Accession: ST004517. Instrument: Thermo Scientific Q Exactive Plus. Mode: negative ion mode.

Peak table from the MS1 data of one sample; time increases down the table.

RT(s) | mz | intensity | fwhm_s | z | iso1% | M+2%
642 | 723.2866 | 1.3e5 | 4 | 1 | 44 | -
643 | 243.1030 | 6.9e5 | 4 | 1 | 18 | -
643 | 146.9661 | 5.2e5 | 35 | - | - | -
643 | 289.1086 | 4.0e5 | 4 | 1 | 19 | -
643 | 529.2848 | 1.9e5 | 4 | 1 | 27 | -
643 | 415.2165 | 1.9e5 | 4 | 1 | 20 | -
643 | 237.1111 | 9.6e4 | 4 | - | - | -
643 | 513.3441 | 6.4e5 | 3 | 1 | 32 | 6
643 | 346.1335 | 1.4e5 | 4 | 1 | 25 | -
644 | 357.0869 | 1.2e5 | 3 | 1 | 16 | -
645 | 607.3147 | 2.5e5 | 4 | 1 | 37 | -
647 | 325.1662 | 1.7e5 | 9 | 1 | 20 | -
647 | 329.1975 | 1.1e5 | 10 | 1 | 23 | -
647 | 497.3129 | 9.5e4 | 3 | 1 | 28 | -
647 | 499.3285 | 4.3e5 | 4 | 1 | 28 | -
647 | 248.1297 | 1.5e5 | 4 | 1 | 15 | -
648 | 487.2377 | 8.8e5 | 4 | 1 | 29 | 4
648 | 483.3334 | 4.1e5 | 3 | 1 | 34 | 5
648 | 301.2025 | 1.7e5 | 5 | 1 | 16 | -
648 | 367.1590 | 1.5e5 | 3 | 1 | 19 | -
649 | 430.2276 | 1.1e5 | 5 | - | - | -
650 | 415.1438 | 4.1e5 | 4 | 1 | 22 | -
650 | 411.1853 | 3.3e5 | 4 | 1 | 22 | -
650 | 227.1293 | 1.7e5 | 5 | 1 | 14 | -
652 | 383.2080 | 3.7e5 | 19 | 1 | 21 | -
652 | 611.3456 | 2.7e5 | 9 | 1 | 39 | 8
652 | 101.9809 | 1.3e5 | 105 | - | - | -
652 | 379.2131 | 5.2e5 | 4 | 1 | 23 | -
652 | 315.1818 | 4.3e5 | 3 | 1 | 17 | 4
652 | 499.3283 | 4.1e5 | 3 | 1 | 30 | -
653 | 377.1975 | 2.2e5 | 4 | 1 | 24 | -
653 | 248.0979 | 7.0e5 | 3 | 1 | 12 | 4
653 | 311.0937 | 1.8e5 | 3 | - | - | -
654 | 293.1400 | 5.5e5 | 3 | 1 | 19 | -
654 | 450.2979 | 1.3e5 | 3 | 1 | 26 | -
654 | 115.0401 | 1.3e5 | 4 | - | - | -
655 | 603.2833 | 1.1e5 | 4 | 1 | 40 | -
656 | 481.3175 | 2.2e5 | 3 | 1 | 29 | -
656 | 527.2696 | 1.2e5 | 4 | 1 | 26 | -
656 | 89.0245 | 6.2e5 | 12 | - | - | -
